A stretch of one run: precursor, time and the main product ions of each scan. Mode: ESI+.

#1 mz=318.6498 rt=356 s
**Strong [above 33% of base peak]** 282.032 256.053 264.021
**Medium [8-33%]** 238.043 246.013 254.039 222.010 300.041 107.093 228.058 147.123 159.120 185.137 145.106

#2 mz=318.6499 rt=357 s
**Strong [above 33% of base peak]** 282.033 264.022
**Medium [8-33%]** 256.054 238.045 220.033 300.042 222.011 228.058 145.108 210.046 133.107 147.122 246.011 202.022

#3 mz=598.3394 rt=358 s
**Strong [above 33% of base peak]** 208.065 162.060 355.267 190.055 462.269
**Medium [8-33%]** 146.066 337.256 356.269 163.064 209.069 463.275 227.149
**Weak [below 8%]** 319.246 126.029

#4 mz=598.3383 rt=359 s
**Strong [above 33% of base peak]** 162.061 208.065 190.055 355.266 462.271
**Medium [8-33%]** 337.255 146.066 356.270 163.065 126.027 209.069 227.148
**Weak [below 8%]** 463.273 319.247

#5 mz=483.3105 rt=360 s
**Strong [above 33% of base peak]** 483.311
**Medium [8-33%]** 478.218 335.193 353.204 481.289 149.103 467.212 460.205 409.346
**Weak [below 8%]** 333.241 135.121 333.179 159.123 109.108

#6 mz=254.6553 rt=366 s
**Strong [above 33% of base peak]** 225.137 170.083 105.077 95.092 203.065 107.093 93.076 197.105 91.061 81.077 143.061 193.044 130.052 123.045

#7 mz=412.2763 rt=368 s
**Strong [above 33% of base peak]** 357.282
**Medium [8-33%]** 358.285 247.171 395.225 161.137 149.138 109.107 275.204 215.183 135.122 147.122 133.107 95.092 261.190

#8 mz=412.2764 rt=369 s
**Strong [above 33% of base peak]** 357.282
**Medium [8-33%]** 358.285 215.183 161.138 135.122 107.093 149.138 147.123 247.173 109.108 175.155 275.204 395.228 119.092

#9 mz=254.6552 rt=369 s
**Strong [above 33% of base peak]** 170.083 225.136 107.092 95.092 93.077 105.077 217.080 109.107 119.092 123.046 130.052 157.076 177.091 81.078

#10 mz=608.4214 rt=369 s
**Strong [above 33% of base peak]** 357.281 449.259
**Medium [8-33%]** 358.285 467.269 431.248 450.263 447.243
**Weak [below 8%]** 468.275 359.287 215.184 413.237 339.271 432.253 221.158

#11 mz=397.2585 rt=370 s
**Strong [above 33% of base peak]** 397.259
**Medium [8-33%]** 357.284
**Weak [below 8%]** 161.139 135.122 215.183 133.106 121.108 175.153 358.282 195.141 339.272 107.091 147.123 149.137

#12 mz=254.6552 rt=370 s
**Strong [above 33% of base peak]** 225.137 107.092 170.082 91.061 130.052 184.098 95.092 105.076 217.081 81.078 203.065 109.109 93.077 131.092

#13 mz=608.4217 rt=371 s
**Strong [above 33% of base peak]** 357.282 449.259
**Medium [8-33%]** 358.286 467.271 431.251 450.264 447.245
**Weak [below 8%]** 468.272 432.249 339.272 275.204 215.186 359.291 195.144

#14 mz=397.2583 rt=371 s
**Strong [above 33% of base peak]** 397.257
**Medium [8-33%]** 357.281 107.092 119.092 147.122 109.107 133.107 99.053 175.153 85.036
**Weak [below 8%]** 189.169 215.181 135.123 163.155

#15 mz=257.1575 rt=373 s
**Strong [above 33% of base peak]** 225.138 107.092 170.083 93.077 150.068 177.091
**Medium [8-33%]** 109.108 197.106 95.092 130.053 105.076 178.099 216.132 184.097

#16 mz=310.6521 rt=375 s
**Strong [above 33% of base peak]** 266.037 238.043 248.026
**Medium [8-33%]** 220.033 240.057 222.048 284.049 202.021 145.107 230.016 186.026 204.037 159.121 267.043

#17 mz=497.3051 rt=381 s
**Strong [above 33% of base peak]** 495.310 497.308
**Medium [8-33%]** 461.297 184.077 457.239 333.240 367.221
**Weak [below 8%]** 461.798 411.255 337.262 165.096 353.200 335.189 187.040

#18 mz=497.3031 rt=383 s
**Strong [above 33% of base peak]** 495.310 497.307
**Medium [8-33%]** 457.235 411.253 165.097 461.295
**Weak [below 8%]** 367.222 461.798 353.208 184.077 412.258 477.301 333.242 385.232

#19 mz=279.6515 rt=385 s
**Strong [above 33% of base peak]** 184.078 104.114
**Medium [8-33%]** 136.937 198.972 125.005 216.982 154.948 180.962 112.996 131.008 172.957 86.104 228.983 190.968

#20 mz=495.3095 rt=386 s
**Strong [above 33% of base peak]** 495.310
**Medium [8-33%]** 411.254
**Weak [below 8%]** 184.079 165.096 327.193 412.260 355.190 104.114 342.185 449.258 335.192 145.106 477.302 328.201

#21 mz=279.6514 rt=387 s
**Strong [above 33% of base peak]** 184.078 104.113 125.005
**Medium [8-33%]** 180.962 198.972 216.982 131.008 136.937 154.947 172.958 112.998 86.104 190.968 228.981

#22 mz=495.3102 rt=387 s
**Strong [above 33% of base peak]** 495.309
**Medium [8-33%]** 411.252 327.196 184.078
**Weak [below 8%]** 222.132 335.214 412.257 161.138 280.158 341.175 449.255 165.096 131.077 493.292

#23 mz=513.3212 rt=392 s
**Strong [above 33% of base peak]** 513.320 511.304
**Weak [below 8%]** 449.261 131.076 493.296 467.274 431.257 103.081 184.079 338.285 146.987 369.204 411.214 165.094

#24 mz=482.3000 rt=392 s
**Strong [above 33% of base peak]** 482.300 446.290
**Medium [8-33%]** 437.266 446.792 308.297 131.076 259.138 463.287 479.274
**Weak [below 8%]** 288.160 230.121 184.078 465.298 104.115

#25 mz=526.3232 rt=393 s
**Strong [above 33% of base peak]** 526.325 490.317
**Medium [8-33%]** 490.818 142.032 165.095
**Weak [below 8%]** 491.318 230.124 131.074 153.079 357.283 284.165 491.816 126.031 371.235

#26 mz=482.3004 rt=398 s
**Strong [above 33% of base peak]** 482.298
**Medium [8-33%]** 308.298 446.286
**Weak [below 8%]** 95.093 184.078 480.274 313.276 109.108 333.238

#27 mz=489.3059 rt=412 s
**Strong [above 33% of base peak]** 489.306
**Medium [8-33%]** 122.032 165.097 453.295
**Weak [below 8%]** 487.334 419.176 453.801 131.080 117.099 95.092 375.200 229.127 164.039 103.043

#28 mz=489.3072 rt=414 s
**Strong [above 33% of base peak]** 489.305
**Weak [below 8%]** 487.359 165.096 122.032 487.324 453.305 98.991 453.799 130.054 437.201 428.855

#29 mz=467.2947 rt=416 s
**Strong [above 33% of base peak]** 467.293
**Medium [8-33%]** 292.305 465.301
**Weak [below 8%]** 239.142 431.292 310.307 465.260 159.119 149.137

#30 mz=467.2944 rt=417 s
**Strong [above 33% of base peak]** 467.293
**Medium [8-33%]** 465.297 292.302
**Weak [below 8%]** 133.104 121.107 98.991 293.314 389.222

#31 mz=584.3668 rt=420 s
**Strong [above 33% of base peak]** 584.365
**Medium [8-33%]** 548.356 548.857 131.076
**Weak [below 8%]** 549.358 230.121 259.146 103.082 117.101 189.118 549.861 279.230 299.140 201.103

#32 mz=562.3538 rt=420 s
**Strong [above 33% of base peak]** 562.352
**Medium [8-33%]** 526.344 526.842 131.077
**Weak [below 8%]** 527.349 201.101 527.848 103.081 559.337 259.142 230.121 515.312 194.113 371.252

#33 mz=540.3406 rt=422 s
**Strong [above 33% of base peak]** 540.341
**Medium [8-33%]** 504.331 504.828
**Weak [below 8%]** 131.075 505.334 230.123 485.269 201.097 288.164 104.085 303.149 282.281 505.824 175.135

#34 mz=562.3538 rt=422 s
**Strong [above 33% of base peak]** 562.354
**Medium [8-33%]** 526.344 526.846
**Weak [below 8%]** 131.076 527.344 559.353 259.142 533.358 429.294 527.843 117.098 230.122 255.214 103.081

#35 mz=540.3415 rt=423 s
**Strong [above 33% of base peak]** 540.342
**Medium [8-33%]** 504.328 504.832
**Weak [below 8%]** 505.337 131.077 117.097 511.338 201.105 485.267 230.128 175.136 281.174

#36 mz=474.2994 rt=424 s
**Strong [above 33% of base peak]** 474.302 438.289
**Medium [8-33%]** 165.097 438.790 139.032
**Weak [below 8%]** 201.012 205.125 135.122 433.268 177.099 439.296 174.094 121.109 181.084

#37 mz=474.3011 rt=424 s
**Strong [above 33% of base peak]** 474.303 438.291
**Medium [8-33%]** 438.791 165.097
**Weak [below 8%]** 139.029 109.108 201.100 205.125 131.078 439.292 230.120 288.162 149.136 175.156

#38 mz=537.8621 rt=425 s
**Strong [above 33% of base peak]** 504.330 511.337
**Medium [8-33%]** 504.830 117.097 131.077 361.187 184.077 175.137 477.275 233.180 201.098 511.840 536.309 83.094

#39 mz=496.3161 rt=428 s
**Strong [above 33% of base peak]** 496.314
**Medium [8-33%]** 184.078
**Weak [below 8%]** 155.015 451.281 460.295 124.045 467.312 117.098 494.295 460.808 125.004 479.323 104.113

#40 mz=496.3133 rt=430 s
**Strong [above 33% of base peak]** 496.313
**Medium [8-33%]** 155.016
**Weak [below 8%]** 98.991 184.078 467.316 460.304 494.302 124.046 173.028 493.291 389.218 460.805 451.273

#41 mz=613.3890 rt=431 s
**Strong [above 33% of base peak]** 613.388
**Medium [8-33%]** 577.376 577.879 131.076 578.378
**Weak [below 8%]** 142.945 103.083 578.876 230.115 403.233 548.360 611.346 133.085 610.364

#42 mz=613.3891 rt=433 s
**Strong [above 33% of base peak]** 613.388
**Medium [8-33%]** 577.377 577.878 131.076 578.387
**Weak [below 8%]** 103.082 230.121 201.104 117.096 288.162 611.376 610.372 313.203 142.943

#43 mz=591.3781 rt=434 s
**Strong [above 33% of base peak]** 591.376
**Medium [8-33%]** 555.368 555.870 131.076
**Weak [below 8%]** 556.364 103.081 301.163 230.119 189.118 589.354 589.404 117.095 562.362 556.864

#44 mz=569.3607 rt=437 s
**Strong [above 33% of base peak]** 569.361
**Medium [8-33%]** 533.351
**Weak [below 8%]** 533.849 131.076 165.096 142.944 534.354 117.096 313.203 147.121 157.108 233.182 477.272 566.362

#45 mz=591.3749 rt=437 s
**Strong [above 33% of base peak]** 591.372
**Medium [8-33%]** 555.363
**Weak [below 8%]** 555.868 151.079 556.371 117.099 131.075 233.178 313.203 301.153 562.362 191.111 175.080 299.148

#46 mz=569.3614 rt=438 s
**Strong [above 33% of base peak]** 569.360
**Weak [below 8%]** 533.848 533.349 117.098 131.076 419.226 361.187 165.095 175.139 540.860 540.363 142.944 103.046 303.148

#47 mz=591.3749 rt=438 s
**Strong [above 33% of base peak]** 591.373
**Weak [below 8%]** 555.363 151.081 555.863 562.372 131.076 117.096 556.365 175.138 347.169 562.871 579.340 563.369 405.205

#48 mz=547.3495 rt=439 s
**Strong [above 33% of base peak]** 547.347
**Weak [below 8%]** 511.336 511.840 175.139 117.097 103.046 518.341 487.284 505.317 512.328 545.348 523.328 488.290 157.131

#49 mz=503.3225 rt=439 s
**Strong [above 33% of base peak]** 503.323 467.313
**Medium [8-33%]** 467.813 468.314 501.351
**Weak [below 8%]** 468.822 131.078 194.111 451.278 389.257 143.095 117.098

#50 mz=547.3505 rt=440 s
**Strong [above 33% of base peak]** 547.348
**Weak [below 8%]** 518.338 511.339 487.282 518.845 175.139 103.046 433.238 131.078 236.078 375.204 117.096 511.837 371.239

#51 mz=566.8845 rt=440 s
**Strong [above 33% of base peak]** 540.350 533.349 117.097 175.137 535.313 477.271 165.098 533.844 563.354 565.343 313.202 142.945 303.142 540.862

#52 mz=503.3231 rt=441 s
**Strong [above 33% of base peak]** 503.324 467.313 467.815
**Medium [8-33%]** 501.360 468.314
**Weak [below 8%]** 201.101 223.133 385.225 477.325 468.825

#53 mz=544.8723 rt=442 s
**Strong [above 33% of base peak]** 511.334 518.345 487.281 117.097 433.240 175.136 505.334
**Medium [8-33%]** 524.333 233.175 375.213 488.284 543.305 245.128 541.338

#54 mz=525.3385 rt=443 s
**Strong [above 33% of base peak]** 525.337 184.078
**Weak [below 8%]** 104.114 489.825 341.308 489.320 125.007 487.330 506.362 496.830 258.115 496.334 86.104

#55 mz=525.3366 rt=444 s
**Strong [above 33% of base peak]** 525.334 184.078
**Weak [below 8%]** 496.333 104.112 341.309 125.006 496.828 117.097 389.213 133.093 489.316 175.139 185.080 497.340

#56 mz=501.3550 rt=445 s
**Strong [above 33% of base peak]** 501.358
**Medium [8-33%]** 467.314 499.334
**Weak [below 8%]** 467.814 499.374 117.096

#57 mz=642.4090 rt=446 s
**Strong [above 33% of base peak]** 642.408
**Medium [8-33%]** 469.366 165.096 606.398 131.076 606.902
**Weak [below 8%]** 470.369 607.406 103.081 607.897 189.115 199.026 133.092 297.247

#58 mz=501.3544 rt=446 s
**Strong [above 33% of base peak]** 501.353
**Medium [8-33%]** 467.307 499.364
**Weak [below 8%]** 468.309 498.338 87.052

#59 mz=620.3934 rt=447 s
**Strong [above 33% of base peak]** 620.395
**Medium [8-33%]** 584.383 584.885 131.076
**Weak [below 8%]** 585.386 617.381 230.123 117.097 353.197 103.081 371.216 403.231 195.007

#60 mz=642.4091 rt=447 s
**Strong [above 33% of base peak]** 642.407
**Medium [8-33%]** 469.368 165.096 606.397 606.898 131.076
**Weak [below 8%]** 607.402 117.097 175.138 470.368 199.027 166.099 607.901 429.372

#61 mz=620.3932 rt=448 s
**Strong [above 33% of base peak]** 620.395
**Medium [8-33%]** 584.383 584.885
**Weak [below 8%]** 131.076 585.395 353.208 371.211 103.082 117.096 175.139 618.388 487.322 617.389 288.162

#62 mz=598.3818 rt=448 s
**Strong [above 33% of base peak]** 598.381
**Medium [8-33%]** 562.370 562.874
**Weak [below 8%]** 131.077 563.377 103.081 117.096 279.240 569.378 259.149 175.138 81.038 462.268 149.139

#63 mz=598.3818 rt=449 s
**Strong [above 33% of base peak]** 598.381
**Medium [8-33%]** 562.368
**Weak [below 8%]** 131.076 562.876 117.098 569.378 563.370 175.140 361.187 595.363 569.880 570.378 291.221 99.086

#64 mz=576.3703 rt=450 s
**Strong [above 33% of base peak]** 576.369
**Medium [8-33%]** 540.358 540.863
**Weak [below 8%]** 131.077 573.364 117.097 259.146 541.356 230.124 357.246 99.087 547.366 103.046

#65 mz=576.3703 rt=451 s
**Strong [above 33% of base peak]** 576.370
**Weak [below 8%]** 540.364 117.097 540.864 175.139 103.045 573.363 541.363 131.077 547.366 375.202 87.052 331.216 574.373

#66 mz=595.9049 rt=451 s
**Strong [above 33% of base peak]** 117.098 175.138 562.376 131.077 569.382 477.273 103.045 562.876 594.350 593.354 569.885 535.309
**Medium [8-33%]** 457.328 592.416

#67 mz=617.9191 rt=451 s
**Strong [above 33% of base peak]** 175.139 616.346 233.181 584.383 117.099 347.167 521.302 463.257 614.412 591.398 585.396 584.884 614.896 371.211

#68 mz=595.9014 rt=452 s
**Strong [above 33% of base peak]** 175.138 569.383 103.046 117.097 562.374 477.272 419.230 593.356 535.306 233.182 361.183 131.074 157.110 389.250

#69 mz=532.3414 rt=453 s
**Strong [above 33% of base peak]** 532.343 496.332
**Medium [8-33%]** 496.834 497.334
**Weak [below 8%]** 131.076 103.080

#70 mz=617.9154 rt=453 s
**Strong [above 33% of base peak]** 117.096 584.374 614.408 131.075 591.383 405.209 616.342 389.258 591.893 584.885 615.415 175.137 614.917 103.045

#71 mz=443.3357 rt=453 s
**Strong [above 33% of base peak]** 443.338
**Medium [8-33%]** 165.096
**Weak [below 8%]** 93.079 95.093 203.185 137.103

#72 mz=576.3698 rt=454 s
**Strong [above 33% of base peak]** 576.369
**Weak [below 8%]** 547.867 117.097 175.138 547.365 540.358 375.200 433.242 103.043 87.051 491.286 548.359 549.329 276.067

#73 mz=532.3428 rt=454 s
**Strong [above 33% of base peak]** 532.343
**Medium [8-33%]** 496.833 496.333 131.076 497.333
**Weak [below 8%]** 117.098 496.771

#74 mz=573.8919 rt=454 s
**Strong [above 33% of base peak]** 117.098 547.366 103.046 175.140 433.242 375.204 276.068 131.076 549.328 547.865 491.286
**Medium [8-33%]** 317.158 371.260 429.276

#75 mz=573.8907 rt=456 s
**Strong [above 33% of base peak]** 547.371 133.094 375.206 547.870 175.139 549.322 540.357 433.249 491.286 131.073 117.096 109.073 371.237 233.175

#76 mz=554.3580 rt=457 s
**Strong [above 33% of base peak]** 554.357
**Weak [below 8%]** 525.357 525.855 518.358 131.075 184.078 519.352 117.061 313.281 145.090 108.094 331.215

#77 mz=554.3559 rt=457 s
**Strong [above 33% of base peak]** 554.356
**Weak [below 8%]** 525.350 117.098 525.861 518.339 117.062 518.843 131.078 505.306 175.138 99.086

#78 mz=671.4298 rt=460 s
**Strong [above 33% of base peak]** 671.430
**Medium [8-33%]** 635.925
**Weak [below 8%]** 635.421 131.078 175.139 117.098 636.427 668.413 635.666

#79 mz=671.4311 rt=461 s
**Strong [above 33% of base peak]** 671.430
**Medium [8-33%]** 131.077
**Weak [below 8%]** 117.098 635.418 635.914 175.138 636.420 642.432 669.401 255.160 233.180 635.365 643.417 118.094

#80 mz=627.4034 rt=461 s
**Strong [above 33% of base peak]** 627.403
**Medium [8-33%]** 591.391
**Weak [below 8%]** 591.907 131.074 117.098 175.138 592.394 598.909

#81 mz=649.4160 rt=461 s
**Strong [above 33% of base peak]** 649.417
**Weak [below 8%]** 131.075 613.406 613.905 117.098 335.260 620.412 614.413 647.340 463.261 647.399 347.171 175.138 579.336

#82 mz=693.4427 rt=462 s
**Strong [above 33% of base peak]** 693.443
**Weak [below 8%]** 117.098 175.137 691.465 690.445 691.416 657.937 319.139 131.073 667.388 691.363 657.439 664.443 86.105

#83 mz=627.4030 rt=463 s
**Strong [above 33% of base peak]** 627.403
**Weak [below 8%]** 175.136 117.097 591.388 131.075 598.393 591.895 419.234 535.316 371.248 303.144 233.179 99.088 335.189

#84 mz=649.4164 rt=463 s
**Strong [above 33% of base peak]** 649.417
**Weak [below 8%]** 175.139 117.096 620.415 613.405 637.375 620.926 389.254 579.338 103.045 463.256 335.260 613.884 233.180

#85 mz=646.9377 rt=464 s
**Strong [above 33% of base peak]** 117.096 175.139 620.410 233.181 613.398 103.044 131.075
**Medium [8-33%]** 347.168 643.444 87.053 405.211 289.128 389.248 637.378

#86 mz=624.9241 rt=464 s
**Strong [above 33% of base peak]** 117.097 622.034 175.139 598.897 313.199
**Medium [8-33%]** 591.393 621.406 233.182 598.404 361.186 477.266 623.368 623.026 157.110

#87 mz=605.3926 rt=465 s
**Strong [above 33% of base peak]** 605.389
**Weak [below 8%]** 117.098 165.094 569.886 433.239 103.044 87.053 569.379 549.331 576.382 175.138 603.412 570.390 375.209

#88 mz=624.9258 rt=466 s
**Strong [above 33% of base peak]** 622.030 117.098 598.401 175.137 621.416 103.045
**Medium [8-33%]** 419.229 593.351 535.311 361.188 255.162 205.112 477.266 487.323

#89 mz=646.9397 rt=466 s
**Strong [above 33% of base peak]** 117.097 471.384 131.076 643.433 472.382 405.212 643.933
**Medium [8-33%]** 620.413 175.139 233.182 613.916 645.383 103.044 347.170

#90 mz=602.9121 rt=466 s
**Strong [above 33% of base peak]** 117.096 175.139 576.386 165.095 103.046 569.383
**Medium [8-33%]** 115.082 99.085 255.163 491.289 601.356 157.128 576.889 549.320

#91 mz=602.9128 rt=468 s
**Strong [above 33% of base peak]** 117.096 576.888 165.097 576.393 433.245 549.319 87.049 599.405 103.045 569.896 375.198 471.338 569.382 175.136

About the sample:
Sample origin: Mus musculus
Instrument: impact
Time: day 14 post-infection
Health: Chagas disease (infected)
Material: feces
Extract: 50% methanol
Infection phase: post
Treatment: Trypanosoma cruzi infection (CL+Luc)
Latitude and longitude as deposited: 32.84 N, 117.26 W
Method: LC-MS C18 positive ESI, maXis Impact
Accession: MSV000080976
